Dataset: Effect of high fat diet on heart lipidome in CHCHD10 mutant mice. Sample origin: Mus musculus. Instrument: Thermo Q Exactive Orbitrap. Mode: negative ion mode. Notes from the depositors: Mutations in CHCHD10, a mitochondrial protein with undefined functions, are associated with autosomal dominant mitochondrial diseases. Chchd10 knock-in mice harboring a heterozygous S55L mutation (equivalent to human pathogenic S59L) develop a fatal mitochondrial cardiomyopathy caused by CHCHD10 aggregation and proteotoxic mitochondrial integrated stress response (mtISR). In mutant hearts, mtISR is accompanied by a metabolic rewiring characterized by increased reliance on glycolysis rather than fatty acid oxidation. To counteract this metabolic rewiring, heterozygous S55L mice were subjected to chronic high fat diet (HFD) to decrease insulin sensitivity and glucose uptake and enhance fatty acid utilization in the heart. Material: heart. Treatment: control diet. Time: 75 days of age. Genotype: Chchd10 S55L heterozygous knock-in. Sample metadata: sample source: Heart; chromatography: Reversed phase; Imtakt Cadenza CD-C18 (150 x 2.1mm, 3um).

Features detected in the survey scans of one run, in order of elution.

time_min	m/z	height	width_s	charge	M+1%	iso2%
22.47	658.593	6.7e4	7	-	-	-
22.47	702.618	5.5e4	7	-	-	-
22.47	390.870	4.2e4	22	-	-	-
22.48	712.648	3.4e5	9	1	53	16
22.48	729.637	1.7e5	8	1	42	-
22.48	974.821	7.4e4	7	1	79	-
22.48	298.156	5.2e4	63	-	-	-
22.48	742.657	5.0e4	8	-	-	-
22.48	451.292	5.0e4	25	-	-	-
22.48	313.165	4.6e4	35	-	-	-
22.50	1369.917	3.3e5	8	1	61	33
22.50	1545.975	2.5e5	9	1	97	59
22.50	748.607	1.9e5	6	1	52	-
22.50	1433.950	1.8e5	12	1	103	-
22.50	960.806	1.4e5	7	1	62	-
22.50	946.790	1.4e5	7	-	-	-
22.50	947.794	1.3e5	5	1	36	-
22.50	377.273	7.8e4	83	-	-	-
22.50	1101.795	6.0e4	7	1	78	-
22.50	794.596	5.6e4	6	1	66	-
22.50	763.604	4.5e4	6	-	-	-
22.50	1177.826	4.1e4	9	-	-	-
22.52	1493.944	4.7e5	7	1	87	-
22.52	634.612	1.9e5	8	1	54	-
22.52	1417.917	9.4e4	7	1	134	-
22.52	1556.936	5.4e4	7	-	-	-
22.52	1509.919	5.2e4	4	-	-	-
22.52	774.629	5.2e4	5	-	-	-
22.52	988.772	5.0e4	9	-	-	-
22.54	1127.807	1.0e5	7	1	64	29
22.54	1056.801	8.4e4	8	1	96	-
22.54	277.144	4.7e4	33	-	-	-
22.54	338.197	4.5e4	12	-	-	-
22.56	293.176	4.7e5	173	-	-	-
22.56	759.759	1.5e5	9	1	57	-
22.56	1426.967	1.3e5	6	-	-	-
22.56	1532.932	1.0e5	15	-	-	-
22.56	1537.924	7.9e4	3	-	-	-
22.56	610.561	7.8e4	14	-	-	-
22.56	875.844	6.8e4	8	-	-	-
22.56	461.294	4.1e4	12	-	-	-
22.58	664.625	1.8e5	7	-	-	-
22.58	779.598	1.7e5	7	1	57	-
22.58	453.287	1.2e5	16	-	-	-
22.58	459.327	1.0e5	15	-	-	-
22.60	361.994	4.5e5	9	-	-	-
22.60	665.620	4.4e5	7	1	19	-
22.60	1447.720	3.7e5	10	2	112	-
22.60	1449.818	3.6e5	9	-	-	-
22.60	1485.908	1.7e5	10	1	94	75
22.60	710.471	1.6e5	6	-	-	-
22.60	689.005	1.5e5	103	-	-	-
22.60	1449.726	1.3e5	7	2	134	-
22.60	582.529	7.5e4	24	-	-	-
22.60	735.478	7.1e4	6	2	81	-
22.60	361.742	4.2e4	5	-	-	-
22.62	362.245	4.4e5	9	-	-	-
22.62	362.119	1.1e5	9	-	-	-
22.62	1475.419	9.8e4	6	-	-	-
22.62	1547.887	8.7e4	12	-	-	-
22.62	361.872	6.3e4	7	2	55	-
22.64	1365.975	5.9e5	805	-	-	-
22.64	1105.190	3.1e5	8	2	153	-
22.64	1449.416	1.4e5	10	-	-	-
22.64	1432.937	8.5e4	10	-	-	-
22.66	481.332	1.1e5	30	-	-	-
22.68	695.995	2.2e5	310	-	-	-
22.68	1546.878	9.3e4	14	-	-	-
22.68	1118.196	9.3e4	5	2	126	-
22.68	748.486	8.2e4	14	2	92	-
22.68	849.469	7.6e4	12	-	-	-
22.70	1465.969	5.0e5	324	-	-	-
22.70	736.487	3.7e5	9	2	93	-
22.70	683.638	1.6e5	8	1	26	-
22.70	368.498	7.2e4	9	-	-	-
22.72	1438.973	1.3e5	6	-	-	-
22.72	1409.956	1.3e5	8	1	83	-
22.72	720.651	1.2e5	10	1	63	-
22.72	756.671	7.1e4	6	-	-	-
22.72	368.748	6.4e4	9	-	-	-
22.72	709.610	4.1e4	7	-	-	-
22.74	648.628	2.7e5	7	1	41	-
22.74	678.640	2.7e5	10	1	49	16
22.74	294.179	9.7e4	96	-	-	-
22.74	1520.959	8.6e4	9	-	-	-
22.74	1550.000	8.0e4	19	-	-	-
22.76	684.606	3.7e5	7	1	54	35
22.76	1039.794	2.6e5	9	1	86	33
22.76	1461.981	2.5e5	10	1	101	-
22.76	762.623	1.1e5	6	1	39	-
22.76	726.661	6.0e4	10	-	-	-
22.76	367.264	4.9e4	25	-	-	-
22.76	698.647	4.4e4	7	-	-	-
22.78	1371.930	2.4e5	10	1	66	-
22.78	857.474	5.4e4	12	-	-	-
22.80	1526.004	5.3e5	20	1	74	-
22.80	652.625	2.8e5	8	1	60	-
22.80	1013.778	1.5e5	9	1	59	-
22.80	831.817	8.3e4	9	1	84	-
22.80	749.995	5.1e4	17	-	-	-
22.80	207.138	4.3e4	13	-	-	-
22.81	1565.962	3.2e5	171	-	-	-
22.81	711.980	6.1e4	6	-	-	-
22.81	1166.993	6.1e4	169	-	-	-
22.81	698.613	4.9e4	12	-	-	-
22.81	775.557	4.8e4	27	-	-	-
22.83	362.498	2.4e5	11	-	-	-
22.83	1449.734	2.3e5	11	-	-	-
22.83	362.749	2.2e5	11	-	-	-
22.83	1450.221	1.9e5	11	-	-	-
22.83	1449.683	1.2e5	8	-	-	-
22.83	407.281	8.7e4	48	-	-	-
22.83	696.992	8.5e4	76	-	-	-
22.83	1451.741	7.6e4	11	-	-	-
22.83	362.623	6.6e4	9	-	-	-
22.83	1129.827	4.7e4	8	-	-	-
22.85	1451.131	3.0e5	12	-	-	-
22.85	1455.980	2.2e5	9	1	75	-
22.85	473.282	1.8e5	37	1	49	-
22.85	236.105	1.3e5	121	-	-	-
22.85	1450.275	1.1e5	13	-	-	-
22.85	792.552	8.8e4	11	-	-	-
22.85	1451.428	8.7e4	24	1	101	-
22.85	1488.928	8.7e4	18	-	-	-
22.85	1548.894	7.3e4	21	1	106	79
22.85	1448.564	7.0e4	9	-	-	-
22.85	250.144	5.3e4	9	-	-	-
22.85	338.197	5.3e4	9	-	-	-
22.85	901.895	5.2e4	9	-	-	-
22.87	801.807	2.0e5	11	1	56	27
22.87	309.170	7.3e4	11	-	-	-
22.87	711.477	5.0e4	11	-	-	-
22.87	1392.903	4.3e4	5	-	-	-
22.87	271.228	4.1e4	97	-	-	-
22.89	453.287	1.6e5	47	-	-	-
22.89	737.996	1.4e5	9	-	-	-
22.89	581.526	1.2e5	33	-	-	-
22.89	779.580	9.0e4	6	-	-	-
22.89	1481.980	8.8e4	12	1	77	-
22.91	1450.128	3.6e5	13	-	-	-
22.91	697.654	3.4e5	8	1	22	-
22.91	632.938	6.8e4	12	1	51	-
22.91	917.891	6.7e4	8	1	67	-
22.91	1065.993	6.4e4	62	-	-	-
22.91	299.259	4.8e4	87	-	-	-
22.91	822.566	4.4e4	14	-	-	-
22.91	369.001	4.1e4	7	-	-	-
22.93	1437.979	5.3e5	12	1	93	-
22.93	690.005	2.1e5	314	-	-	-
22.93	1411.961	1.9e5	11	1	74	-
22.93	1534.946	9.8e4	13	1	64	-
22.93	740.678	9.1e4	9	1	57	-
22.93	821.564	5.1e4	34	-	-	-
22.93	455.013	5.0e4	7	-	-	-
22.95	1528.019	2.4e5	27	1	70	-
22.95	1431.971	1.1e5	11	1	75	-
22.95	666.640	1.0e5	6	1	54	-
22.95	725.641	7.4e4	8	-	-	-
22.95	327.181	4.7e4	266	-	-	-
22.97	380.272	1.1e5	282	-	-	-
22.97	221.155	1.0e5	215	-	-	-
22.97	242.176	5.5e4	205	-	-	-
22.99	1407.971	2.8e5	11	1	90	-
22.99	1490.015	7.4e4	8	1	73	-
23.01	1373.949	3.7e5	12	1	78	-
23.01	833.473	2.3e5	25	-	-	-
23.01	1433.986	1.8e5	18	1	97	-
23.01	873.863	6.6e4	9	1	77	-
23.01	481.162	5.6e4	42	-	-	-
23.01	712.486	5.1e4	6	2	71	-
23.01	1347.930	4.4e4	11	-	-	-
23.03	1452.807	2.4e5	11	-	-	-
23.03	1452.844	1.3e5	11	3	210	-
23.03	363.002	1.2e5	12	2	28	-
23.03	1452.233	1.1e5	21	1	77	-
23.03	363.253	9.3e4	12	-	-	-
23.03	1452.754	7.0e4	8	2	123	-
23.03	1453.458	5.6e4	9	1	65	-
23.03	1453.295	4.7e4	9	-	-	-
23.03	505.332	4.6e4	29	-	-	-
23.03	497.168	4.6e4	266	-	-	-
23.05	725.996	2.0e5	9	2	48	-
23.05	1457.985	1.7e5	16	1	88	-
23.05	1198.876	1.5e5	9	1	88	47
23.05	1224.891	8.3e4	9	1	82	45
23.05	1121.721	5.2e4	6	-	-	-
23.07	738.500	7.3e4	21	2	67	-
23.07	1551.909	5.9e4	13	-	-	-
23.07	693.652	5.3e4	8	-	-	-
23.07	1489.940	5.0e4	28	1	86	72
23.09	1484.000	1.6e5	12	1	77	-
23.09	710.667	7.6e4	8	1	47	-
23.09	784.703	5.4e4	11	-	-	-
23.09	1479.204	5.0e4	8	-	-	-
23.09	1041.811	4.5e4	7	1	58	-
23.09	1541.969	4.2e4	8	-	-	-
23.11	379.269	4.6e5	327	-	-	-
23.11	1439.996	3.6e5	11	1	78	-
23.11	794.622	1.9e5	18	1	60	-
23.11	834.477	1.0e5	25	1	40	-
